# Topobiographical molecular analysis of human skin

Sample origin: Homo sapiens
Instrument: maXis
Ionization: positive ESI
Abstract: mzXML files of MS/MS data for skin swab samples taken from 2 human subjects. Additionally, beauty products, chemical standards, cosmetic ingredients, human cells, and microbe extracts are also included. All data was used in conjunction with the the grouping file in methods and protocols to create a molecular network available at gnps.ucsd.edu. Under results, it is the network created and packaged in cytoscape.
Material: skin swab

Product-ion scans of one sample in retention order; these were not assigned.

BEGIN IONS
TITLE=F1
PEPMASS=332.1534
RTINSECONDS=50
315.1107 5
299.2002 5
288.0555 5
278.2191 6
273.9374 4
267.1628 3
265.1042 5
247.0902 4
213.1433 4
211.0930 5
209.1158 4
151.0659 5
150.0630 18
149.0588 100
145.0969 4
137.1351 5
106.0332 7
105.0331 24
END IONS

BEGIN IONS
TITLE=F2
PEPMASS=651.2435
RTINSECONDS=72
608.2968 7
607.2771 12
586.4716 7
505.9406 7
417.2690 7
381.1061 8
371.0880 6
365.1417 12
356.0858 6
353.2287 7
339.0947 5
338.1057 19
337.2032 6
337.1030 100
290.0569 8
239.0090 7
END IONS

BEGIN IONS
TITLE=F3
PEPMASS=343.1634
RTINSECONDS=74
340.3066 8
337.1922 6
325.1861 6
311.1839 6
307.2050 7
301.2087 6
298.2276 7
292.7418 6
286.1183 6
255.1502 6
254.1412 6
227.0206 6
207.0735 7
164.0786 13
163.0741 100
118.9378 6
109.9564 6
105.0329 33
END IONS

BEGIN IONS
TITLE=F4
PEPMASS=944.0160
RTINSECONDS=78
868.0804 100
663.2081 86
461.2207 100
460.0471 86
428.2790 95
341.8784 91
323.0097 86
END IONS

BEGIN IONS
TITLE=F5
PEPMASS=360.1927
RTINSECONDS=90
358.2170 4
342.2352 5
342.1542 5
323.1026 6
289.1636 5
288.0894 6
251.0915 6
230.1230 6
221.1510 5
164.0803 14
163.0761 100
161.1007 5
145.0658 5
140.0448 5
106.0392 9
105.0323 37
105.0031 5
END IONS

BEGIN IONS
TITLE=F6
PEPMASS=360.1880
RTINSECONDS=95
349.2075 5
342.2531 6
326.1905 5
278.1028 6
230.1016 5
209.1501 6
203.0784 5
202.0313 5
182.0845 6
165.0796 7
164.0779 23
163.0748 100
162.9710 7
105.0336 35
104.9806 5
103.0540 7
97.9927 6
92.0602 9
END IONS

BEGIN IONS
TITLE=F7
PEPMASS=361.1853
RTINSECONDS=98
345.1580 5
343.1484 15
342.1797 5
331.2233 6
277.1157 6
266.1541 5
264.1984 6
223.1513 6
213.1432 6
197.0319 5
180.0697 5
165.0873 6
164.0760 18
163.0746 100
149.0611 6
113.9578 6
106.0355 6
105.0329 38
END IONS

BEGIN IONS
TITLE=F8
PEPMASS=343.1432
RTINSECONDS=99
307.1247 6
295.2059 6
279.2327 6
261.0276 5
201.1280 7
164.0781 9
163.0746 100
136.9395 5
118.9247 5
109.9855 7
106.0380 10
105.0341 37
END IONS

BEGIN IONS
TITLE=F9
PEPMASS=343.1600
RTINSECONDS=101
341.1737 4
317.2071 6
307.1839 6
297.1707 6
267.9868 5
215.0518 7
175.1147 5
164.0823 12
163.0750 100
146.1526 8
120.8493 5
105.0343 32
END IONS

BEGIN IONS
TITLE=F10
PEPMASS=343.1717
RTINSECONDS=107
343.1699 4
341.1212 4
321.1966 4
319.8936 4
304.2010 4
296.1946 4
278.8483 4
267.1542 4
216.1028 4
165.0771 4
164.0765 12
163.0752 100
140.9190 4
105.0336 27
104.9806 4
94.9016 5
END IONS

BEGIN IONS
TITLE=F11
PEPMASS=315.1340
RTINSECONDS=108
313.2477 8
313.2003 11
296.1159 11
295.2270 8
272.0941 8
254.0966 7
245.0097 5
213.1548 10
163.1590 7
150.0615 15
149.0588 100
133.0743 8
119.0483 7
105.0323 21
END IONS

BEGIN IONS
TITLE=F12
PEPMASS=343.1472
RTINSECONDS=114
313.1979 6
307.1352 7
299.2069 8
285.1806 6
284.0702 8
273.1842 7
260.0648 9
258.2531 7
207.0649 9
201.0829 8
164.0798 22
163.0753 100
106.0366 8
105.0329 62
96.0732 9
END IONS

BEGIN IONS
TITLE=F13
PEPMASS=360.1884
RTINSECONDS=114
360.1873 6
358.2589 4
321.1468 6
317.1966 8
299.1313 6
279.0621 6
241.2057 9
227.1973 6
205.0697 6
167.0707 6
164.0762 13
163.0747 100
159.0603 6
106.0427 6
105.0321 28
END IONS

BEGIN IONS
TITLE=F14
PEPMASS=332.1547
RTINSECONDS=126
312.1174 7
289.1093 7
278.1792 7
219.9726 6
215.0664 8
214.1488 6
186.0826 9
177.0858 7
168.0720 8
167.0706 7
151.0707 6
150.0665 12
149.0602 100
142.1254 7
137.0599 8
110.0689 7
106.0364 8
105.0337 26
END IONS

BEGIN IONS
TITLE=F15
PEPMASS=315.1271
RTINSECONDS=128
313.1194 5
306.1846 8
292.0174 6
271.1012 6
263.1652 6
219.1001 5
197.0682 6
194.0706 6
168.0359 5
163.0371 5
150.0623 26
149.0596 100
137.0536 6
136.0475 6
124.9759 5
105.0344 21
94.0338 8
90.0867 6
END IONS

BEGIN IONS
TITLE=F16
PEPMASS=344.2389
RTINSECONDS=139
320.1531 9
299.0829 9
285.1770 8
282.1129 8
245.8569 8
221.1360 10
221.1153 9
213.1576 9
211.0687 10
181.0471 15
164.0805 32
163.0745 100
133.0906 9
123.0450 9
109.0594 10
106.0422 10
105.0333 35
97.0991 9
END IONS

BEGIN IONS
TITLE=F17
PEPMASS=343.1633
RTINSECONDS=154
293.1398 8
290.0804 8
249.1792 7
243.1272 7
225.1339 7
183.1486 7
181.0455 11
177.0064 8
173.1232 7
166.0775 7
164.0788 14
163.0753 100
125.1405 7
123.0076 10
106.0336 10
105.0333 49
105.0152 7
100.9675 7
END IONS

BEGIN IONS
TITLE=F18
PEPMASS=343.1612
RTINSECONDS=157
341.2651 7
341.1616 10
341.1358 7
325.1901 7
275.2123 7
263.0683 7
245.1342 6
222.1218 6
213.1609 6
211.0767 6
181.0480 15
164.0756 10
163.0746 100
141.0654 6
140.0493 6
133.0995 6
131.0498 6
105.0328 38
END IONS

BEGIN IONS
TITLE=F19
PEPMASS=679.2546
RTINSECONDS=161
565.0539 9
529.1763 11
528.4858 9
461.9422 10
367.3014 10
367.1373 18
366.1408 31
365.1336 100
363.2199 10
363.1375 10
338.1028 18
337.1017 61
273.0755 10
225.0951 9
181.0609 11
160.9920 10
150.0629 9
106.0385 11
END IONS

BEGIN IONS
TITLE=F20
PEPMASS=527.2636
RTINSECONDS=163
525.2895 53
524.3984 8
461.1393 10
375.1938 8
366.1380 23
365.1352 100
343.1147 7
327.1601 7
295.1314 7
287.1854 7
283.1627 9
227.1074 7
226.0688 7
207.0649 7
202.9396 8
185.0426 8
179.0785 9
127.0428 8
END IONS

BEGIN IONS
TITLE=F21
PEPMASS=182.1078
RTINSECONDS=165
182.1072 18
165.1382 4
164.1364 9
163.1331 100
163.0288 4
162.8519 3
159.0629 3
154.0795 3
153.0536 5
145.1208 4
141.9585 7
137.9793 3
126.0520 4
118.9378 3
107.0712 12
101.0994 3
100.9895 3
96.9386 3
END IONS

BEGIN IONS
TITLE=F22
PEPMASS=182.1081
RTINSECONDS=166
182.1053 13
169.0609 2
165.1384 2
164.1365 15
163.1329 100
162.9154 1
159.9679 2
155.0659 1
154.0723 1
152.0647 1
141.9584 5
139.0723 1
124.0508 1
121.0987 1
110.0356 1
108.0704 2
107.0703 8
105.0703 2
END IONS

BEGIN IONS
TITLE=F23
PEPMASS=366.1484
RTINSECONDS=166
363.2886 67
349.1559 80
345.8939 67
332.1583 70
323.1783 77
317.7671 73
297.1607 67
285.2815 77
282.2368 67
270.1168 93
258.1094 100
203.0984 70
167.0554 77
164.0773 83
141.1151 73
139.0558 90
119.0159 80
105.0336 77
END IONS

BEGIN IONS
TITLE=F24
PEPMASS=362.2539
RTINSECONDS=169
327.2288 21
326.2256 13
309.2241 11
308.2246 12
295.1418 11
270.0972 13
255.1121 12
251.2020 20
233.1907 14
228.1215 11
196.1201 12
193.0914 11
189.1031 12
182.1303 11
165.0849 12
164.0766 24
163.0755 100
105.0331 48
END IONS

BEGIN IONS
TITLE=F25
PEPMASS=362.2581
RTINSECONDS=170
327.2312 23
326.2327 37
309.2066 20
308.2147 67
251.2027 29
242.0681 17
215.1761 14
207.1094 23
190.0612 16
189.0905 15
184.1241 15
164.0764 49
163.1185 15
163.0743 75
153.0618 15
137.0257 14
111.0768 15
105.0337 100
END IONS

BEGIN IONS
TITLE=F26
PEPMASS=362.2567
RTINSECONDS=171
327.2382 16
326.2336 40
308.2201 24
280.2223 17
272.1172 15
268.1823 18
251.2029 36
242.1703 13
195.0970 12
181.0825 12
165.0363 11
164.0758 19
163.0752 100
124.1217 13
123.0827 12
119.0853 21
109.1011 11
105.0332 43
END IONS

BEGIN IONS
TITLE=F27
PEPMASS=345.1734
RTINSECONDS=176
326.2304 16
308.2270 10
302.1067 8
293.2080 8
271.1996 9
263.1427 9
186.1182 21
185.1150 100
172.0393 9
164.0782 15
163.0742 70
151.0292 8
147.0459 9
137.0587 15
136.0499 9
132.0305 10
119.0180 10
105.0334 37
END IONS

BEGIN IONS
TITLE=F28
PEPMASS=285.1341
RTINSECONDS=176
285.1310 100
283.1481 8
269.1406 10
267.1593 9
253.1424 6
245.0658 9
243.2337 10
232.0394 7
229.1528 7
190.1188 6
184.0972 8
174.0757 11
147.0844 6
133.0974 7
123.1191 6
113.0618 6
105.0338 6
97.0679 6
END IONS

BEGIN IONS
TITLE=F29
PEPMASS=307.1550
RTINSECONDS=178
307.1526 15
305.1332 9
292.1362 15
291.1332 100
291.0602 5
281.1889 4
273.0890 4
256.0785 4
247.0831 7
245.0651 4
226.2065 4
221.0032 5
201.9524 4
199.0720 4
197.0516 4
159.1181 4
132.0442 5
93.0473 4
END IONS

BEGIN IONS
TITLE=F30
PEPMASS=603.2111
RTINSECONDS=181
603.2032 100
601.2943 13
569.2018 10
564.3788 12
509.7000 12
416.1710 13
415.1660 22
371.1570 12
337.0973 12
331.2452 9
307.1423 11
281.0455 10
265.1047 13
245.0642 9
227.0548 18
211.0555 9
209.0461 19
156.0579 9
END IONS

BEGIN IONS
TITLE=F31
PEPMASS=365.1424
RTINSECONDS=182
363.1279 50
332.7379 58
327.2354 100
326.2314 69
309.2367 46
307.1109 44
305.2564 44
283.1729 60
269.1927 44
252.1974 46
251.1989 63
243.1009 69
185.0805 50
166.0879 50
137.0583 83
136.1264 48
117.0716 48
94.0416 52
END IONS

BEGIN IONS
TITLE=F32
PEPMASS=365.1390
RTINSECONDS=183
365.1353 100
362.2282 3
339.2358 3
337.9558 3
327.2294 6
327.1469 3
326.2323 6
309.1843 3
308.2253 3
252.1995 5
251.1952 10
233.1928 3
215.1762 4
168.0695 3
151.0757 3
149.1341 3
135.1191 3
129.0612 3
END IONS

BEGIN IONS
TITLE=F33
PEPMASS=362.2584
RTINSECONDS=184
327.2398 10
326.2343 66
324.2089 13
309.2350 12
308.2204 11
300.1985 13
280.2264 15
266.1575 10
251.1998 46
234.0306 10
211.1624 8
205.2008 8
195.1748 9
182.1008 9
164.0748 17
163.0744 100
105.0724 10
105.0325 32
END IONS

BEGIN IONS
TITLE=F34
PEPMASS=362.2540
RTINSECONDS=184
360.2101 13
328.2591 12
326.2327 64
324.2134 17
308.2214 59
280.2205 44
252.2018 17
252.1554 14
251.2016 41
233.1904 20
185.1400 13
164.0791 21
163.0759 100
138.1359 12
133.0865 12
119.0810 17
105.0335 59
91.0500 11
END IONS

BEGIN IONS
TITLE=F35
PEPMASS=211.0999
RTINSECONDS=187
209.0784 4
199.0720 3
195.1220 4
193.0858 3
191.0796 3
179.0014 3
175.1174 3
171.0782 3
168.0643 3
153.0918 3
150.0633 24
149.0598 100
145.0657 3
123.0459 6
107.0896 4
106.0368 13
105.0338 85
91.0519 4
END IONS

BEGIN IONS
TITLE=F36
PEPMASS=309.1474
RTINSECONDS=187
309.1443 46
307.1484 5
307.1109 2
293.1774 3
293.1375 2
292.1364 24
291.1328 100
277.7616 2
276.0840 2
273.1200 4
251.2175 3
151.0304 2
149.1899 2
147.1158 2
147.0579 2
146.0301 2
121.0405 5
93.0454 2
END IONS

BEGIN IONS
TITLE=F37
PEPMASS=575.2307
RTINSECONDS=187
559.6225 4
535.2595 4
528.9802 4
500.3074 4
450.1045 4
407.6780 4
400.1916 5
367.1544 6
366.1396 30
365.1883 7
365.1344 100
345.2137 4
337.1080 6
306.0942 4
270.0840 4
233.0769 16
173.0239 4
160.9947 4
END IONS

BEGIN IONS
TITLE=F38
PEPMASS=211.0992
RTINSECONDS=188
211.0970 3
193.1258 3
193.0830 2
192.0896 2
173.1259 2
169.0815 2
155.0881 2
150.0649 11
149.0600 100
115.0579 2
111.8514 2
106.0359 5
105.0621 2
105.0334 62
102.0011 2
93.0665 3
90.9779 2
76.9236 2
END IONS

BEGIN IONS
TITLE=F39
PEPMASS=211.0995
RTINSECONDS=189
205.0384 2
192.0759 3
187.1094 2
184.0863 3
181.0852 2
179.1345 3
166.1212 3
161.0906 2
159.0328 3
151.0097 2
150.0623 13
149.0592 100
131.0795 2
123.0440 2
116.0797 2
106.0362 4
105.0341 51
95.0857 3
END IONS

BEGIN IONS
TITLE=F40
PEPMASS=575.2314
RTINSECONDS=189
559.2462 4
468.6680 4
445.1907 4
415.1486 4
381.0418 5
367.1470 5
366.1378 21
365.1328 100
364.7681 4
346.1231 4
337.1082 4
293.1331 4
233.0753 13
208.0991 4
179.9871 4
161.1335 4
137.0629 4
123.9843 4
END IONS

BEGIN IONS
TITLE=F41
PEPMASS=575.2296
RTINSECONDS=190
553.6646 5
499.1962 5
471.6819 6
400.7820 5
378.2429 5
368.1444 6
367.2055 5
367.1415 6
366.1405 25
365.1356 100
363.0314 7
360.7840 5
337.1375 5
281.1888 5
233.0793 17
198.0157 5
138.0681 5
106.0346 5
END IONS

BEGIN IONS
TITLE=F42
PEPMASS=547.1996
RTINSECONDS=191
526.9762 13
519.3158 7
450.1636 5
365.1346 9
355.0735 6
339.1192 6
338.1068 24
338.0508 5
337.1033 100
335.1814 7
321.2059 5
253.0393 5
234.0806 7
233.0778 24
208.0504 7
182.0499 6
181.0477 12
132.9735 5
END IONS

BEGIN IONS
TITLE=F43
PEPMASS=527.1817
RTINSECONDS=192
344.1097 7
343.1028 27
327.0974 7
325.0917 19
283.0846 5
200.0629 5
199.0600 21
185.0798 26
184.0718 8
183.0502 5
182.0524 14
181.0492 100
154.0609 6
153.0551 17
140.0471 7
125.0580 8
123.0430 6
111.0454 6
END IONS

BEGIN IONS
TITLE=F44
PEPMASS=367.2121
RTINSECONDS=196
367.2068 17
365.1865 6
365.1342 100
363.8684 3
346.8521 4
308.1500 3
299.1897 3
291.0939 3
290.2430 3
284.1372 4
274.0985 3
251.1233 5
244.1204 3
184.1159 4
181.0905 3
163.0726 3
158.9600 3
134.1085 3
END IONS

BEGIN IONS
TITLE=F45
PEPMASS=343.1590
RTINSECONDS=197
309.1712 13
307.1896 7
291.2025 8
265.1721 8
257.1454 7
239.1041 8
222.0122 7
199.0691 9
197.0431 7
179.1158 7
175.1120 7
164.0790 17
163.0748 100
153.0838 8
129.0159 7
121.0658 7
106.0386 7
105.0334 50
END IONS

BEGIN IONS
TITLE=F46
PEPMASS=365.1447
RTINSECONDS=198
363.2490 41
363.1809 44
341.1322 39
331.1834 36
327.2319 91
326.2344 46
309.2085 64
309.1643 100
295.2167 36
251.2007 40
251.1271 47
243.0894 36
160.0776 34
153.0961 47
152.9535 37
123.0429 54
111.0767 34
109.1003 36
END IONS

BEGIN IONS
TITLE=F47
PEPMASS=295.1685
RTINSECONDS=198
293.2147 6
293.1658 13
293.1342 7
285.0617 12
278.1544 16
277.1541 100
267.0567 6
255.0389 6
223.1662 9
158.1063 6
133.0629 7
132.0875 7
122.0388 6
117.0005 6
111.0779 6
106.0529 6
105.0730 10
93.0422 11
END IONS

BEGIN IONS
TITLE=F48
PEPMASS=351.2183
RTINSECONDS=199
351.2132 100
349.1967 11
349.1634 8
341.1101 6
293.1313 7
265.0944 6
251.0881 6
238.0690 6
235.0936 7
234.0821 7
230.0957 6
229.0713 5
225.0086 5
194.1010 6
184.0754 5
177.0963 6
151.0933 6
95.0895 6
END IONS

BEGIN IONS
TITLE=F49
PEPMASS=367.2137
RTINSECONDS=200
367.2101 20
365.1945 9
365.1351 100
321.1895 4
313.1757 4
309.1685 7
309.0652 4
301.1396 4
265.1526 5
252.1353 5
251.1543 4
251.1207 9
243.0947 4
230.0294 5
225.0474 5
210.1147 4
147.1205 5
137.1164 5
END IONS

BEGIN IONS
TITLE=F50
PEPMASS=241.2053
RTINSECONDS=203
241.2015 100
239.1209 9
230.0777 7
229.0865 6
226.0988 7
205.2007 6
201.1125 10
199.0832 6
185.0102 6
181.0558 6
179.1851 7
167.1427 6
164.0798 7
157.7990 7
142.9754 6
119.9613 8
111.0424 7
105.0336 15
END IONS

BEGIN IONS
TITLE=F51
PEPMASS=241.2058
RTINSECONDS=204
241.2020 100
239.0829 12
230.1199 10
229.0808 10
225.1387 10
223.1019 13
221.1805 10
205.1980 11
201.1078 20
199.1364 11
163.0741 14
123.1170 16
121.0965 17
109.0998 9
105.0346 10
97.1011 9
93.0684 9
82.0479 10
END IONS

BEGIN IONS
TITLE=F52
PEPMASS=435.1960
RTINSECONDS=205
433.2211 93
417.1749 86
373.1706 50
307.1630 57
296.0818 50
259.0717 50
243.0900 55
233.0771 93
231.1194 52
213.1287 57
193.0802 50
178.0927 57
169.0464 55
163.1107 55
123.0429 59
121.0964 50
121.0423 100
107.0473 100
END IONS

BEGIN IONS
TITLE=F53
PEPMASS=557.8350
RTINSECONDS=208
557.8307 76
555.8579 40
555.3530 100
549.8113 14
549.3243 22
547.8546 35
547.3464 14
539.2159 14
538.8398 14
475.1948 14
398.1628 16
389.1836 15
322.1239 14
287.1787 15
265.1657 29
189.0882 14
177.1089 22
167.1042 14
END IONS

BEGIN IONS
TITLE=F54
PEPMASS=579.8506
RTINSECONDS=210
577.8599 100
577.6254 17
577.3671 31
570.2609 16
569.8604 20
568.8508 28
563.5475 20
560.4506 19
401.6979 15
365.1361 24
327.1899 16
280.1494 17
267.1555 20
211.0583 16
203.0672 23
183.1173 20
177.1149 15
137.0523 16
END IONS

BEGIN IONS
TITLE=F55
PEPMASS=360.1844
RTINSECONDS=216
327.1000 9
319.1757 7
256.2311 6
252.1196 9
246.0785 7
240.1723 7
233.0945 6
219.0741 6
193.1189 12
192.1089 6
184.1295 8
163.0749 100
161.0906 6
143.1030 9
133.0537 6
128.9821 8
105.0703 7
105.0334 33
END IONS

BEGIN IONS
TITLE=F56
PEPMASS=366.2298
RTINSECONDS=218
350.2378 71
346.1305 81
331.1956 74
319.1935 68
299.1864 74
262.1534 90
251.0977 100
251.0567 68
249.1103 81
221.0504 74
218.1510 81
200.9617 74
195.1057 68
195.0636 71
175.0700 77
167.0862 68
152.0254 71
133.0698 68
END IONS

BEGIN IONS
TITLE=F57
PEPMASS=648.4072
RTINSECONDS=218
627.4088 10
596.7244 10
582.3519 9
451.2568 8
419.1719 8
415.6741 9
413.1887 9
401.1840 8
352.2128 9
338.1080 15
337.1958 12
337.1022 100
335.1859 9
333.2077 9
325.2124 9
279.1523 9
234.0792 9
148.0627 9
END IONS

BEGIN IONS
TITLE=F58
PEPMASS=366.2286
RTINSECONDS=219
366.2235 100
348.2173 21
348.0970 20
280.1427 20
279.1053 19
262.1404 33
261.1434 19
255.0707 19
251.0914 18
247.0839 41
243.0992 35
212.0677 22
209.1186 19
204.0942 20
168.1184 24
151.1074 21
139.0675 20
131.9094 22
END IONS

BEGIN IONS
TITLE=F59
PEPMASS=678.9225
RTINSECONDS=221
471.2845 6
456.1444 6
439.3113 6
421.1527 8
409.1969 6
400.2247 6
367.1358 8
366.2260 6
366.1357 24
365.2619 6
365.1945 10
365.1342 100
338.1099 8
337.1013 47
267.0470 7
254.0872 7
240.1419 6
163.0760 6
END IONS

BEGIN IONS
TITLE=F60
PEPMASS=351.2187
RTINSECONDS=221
349.1977 100
341.1617 25
334.1066 33
333.3002 29
332.0091 25
307.2223 27
293.0956 27
291.1313 35
277.0893 33
271.1307 28
259.1165 34
245.0658 27
223.1870 35
212.1342 28
189.1604 29
181.0878 27
151.0923 33
105.0723 27
END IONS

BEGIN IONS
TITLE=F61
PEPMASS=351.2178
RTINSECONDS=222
351.2142 100
349.1981 44
349.1611 11
326.2087 7
323.1596 6
307.1944 6
297.1914 6
285.1772 7
281.0987 7
280.1960 7
277.1587 7
220.1437 7
203.1011 7
201.0716 7
174.1005 6
149.0393 7
123.0826 6
110.0731 6
END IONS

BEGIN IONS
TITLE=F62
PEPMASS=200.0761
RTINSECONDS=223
200.0726 15
197.0125 6
181.0531 8
175.1174 7
167.0411 16
158.9616 7
158.0389 8
158.0080 6
157.0119 7
156.0183 13
155.0158 100
129.0521 5
125.1294 6
125.0560 6
116.9660 5
110.1065 6
105.0031 6
91.0531 43
END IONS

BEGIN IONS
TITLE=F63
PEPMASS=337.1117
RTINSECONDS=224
335.1815 100
333.1660 14
326.2375 14
318.2919 14
293.1706 13
290.1754 20
273.1284 13
271.1537 17
257.1455 17
235.0385 14
231.0288 18
219.1124 13
207.1365 14
152.0426 18
140.1294 13
136.0475 16
120.0681 13
119.0853 18
END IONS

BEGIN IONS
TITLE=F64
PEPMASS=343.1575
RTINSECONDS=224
341.2672 8
311.2152 13
310.2423 12
309.1896 8
299.1898 7
293.2182 13
247.1277 7
233.1978 7
205.1580 8
165.0797 7
164.0768 14
163.0759 100
125.1161 8
125.1005 8
121.0681 7
111.0768 7
106.0349 9
105.0325 43
END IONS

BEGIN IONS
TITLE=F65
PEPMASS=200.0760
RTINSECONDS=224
200.0744 21
198.1836 7
189.1085 7
181.0901 8
167.0403 22
160.9924 7
158.0014 7
157.0145 8
156.9783 8
156.0170 9
155.0156 100
146.9639 6
128.9550 11
109.1020 8
106.9908 9
101.0594 7
92.0571 11
91.0541 43
END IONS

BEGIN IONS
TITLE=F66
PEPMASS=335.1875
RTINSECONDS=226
333.2158 62
333.1580 84
332.2991 44
329.2072 47
327.9493 55
322.0954 42
290.1483 42
283.0959 42
237.2201 42
222.0745 51
200.0354 51
166.0289 53
164.0849 47
155.1079 47
150.0634 100
130.0706 44
106.0366 42
103.0481 40
END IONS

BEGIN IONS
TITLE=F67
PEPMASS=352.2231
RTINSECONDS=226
350.2106 85
334.1612 85
328.0862 100
311.1984 85
305.6734 92
295.0802 92
281.0888 77
267.0146 85
251.1040 77
235.0903 88
234.1674 81
219.1801 81
214.0209 85
197.0906 85
182.0524 92
153.0962 85
132.0807 77
107.0567 85
END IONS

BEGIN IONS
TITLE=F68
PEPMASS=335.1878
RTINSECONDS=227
329.1964 45
299.1520 39
291.1687 57
275.1913 39
206.9963 43
176.1478 39
173.0867 45
163.1058 37
157.0954 37
155.1055 65
150.0633 45
149.0608 100
147.0868 37
143.0800 43
136.1194 39
132.9575 41
123.1157 45
111.1145 41
END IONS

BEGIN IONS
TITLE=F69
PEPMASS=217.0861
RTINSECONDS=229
217.0829 100
215.1185 7
208.9894 6
206.0905 6
201.1084 11
184.1053 8
169.1695 7
158.1264 7
157.0880 6
153.1275 12
149.1293 6
147.0338 6
141.0891 7
135.1169 6
129.0251 14
108.9952 7
107.0896 7
103.0743 6
END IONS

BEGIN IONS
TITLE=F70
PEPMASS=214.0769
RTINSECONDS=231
212.1704 7
199.1337 19
196.1084 11
195.0993 100
191.0027 11
179.0104 12
177.0921 17
176.1530 11
171.0444 11
165.0082 10
149.0612 20
142.1397 15
136.1190 11
124.0486 12
123.0428 23
106.0366 11
105.0333 97
100.0484 12
END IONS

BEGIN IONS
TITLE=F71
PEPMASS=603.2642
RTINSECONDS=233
601.2661 8
506.8039 7
427.2260 8
409.0602 8
367.1438 12
366.1404 22
365.1343 100
320.6730 7
267.1217 7
262.1104 13
261.1093 22
232.1241 8
211.0785 8
188.0980 8
143.0824 8
140.9214 8
133.0079 8
125.0627 7
END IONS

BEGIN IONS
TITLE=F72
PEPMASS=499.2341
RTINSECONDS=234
497.4958 4
456.1061 4
438.0952 4
413.1037 4
369.1382 4
325.1357 4
264.1176 3
262.1117 17
261.1092 100
249.1793 4
247.1257 3
209.0812 4
189.0564 4
181.0503 4
155.1128 3
153.0912 5
124.9959 4
105.0356 5
END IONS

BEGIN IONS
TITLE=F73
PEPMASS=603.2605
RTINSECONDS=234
598.0316 7
506.1729 8
486.3033 8
460.0853 8
387.1832 7
368.2473 7
368.1481 7
366.1373 30
365.1914 12
365.1356 100
363.1368 7
319.2077 7
281.0653 7
262.1276 9
261.1072 30
188.0953 7
155.0994 7
133.0895 7
END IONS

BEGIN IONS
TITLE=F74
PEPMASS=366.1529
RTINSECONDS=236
364.2364 71
364.1811 90
350.2562 74
341.1028 68
315.2587 68
310.6963 84
308.1011 71
305.0790 71
248.0944 87
245.9723 100
193.1189 74
191.1427 68
167.1426 71
163.0751 81
162.0990 90
127.0428 84
115.0749 90
105.0641 68
END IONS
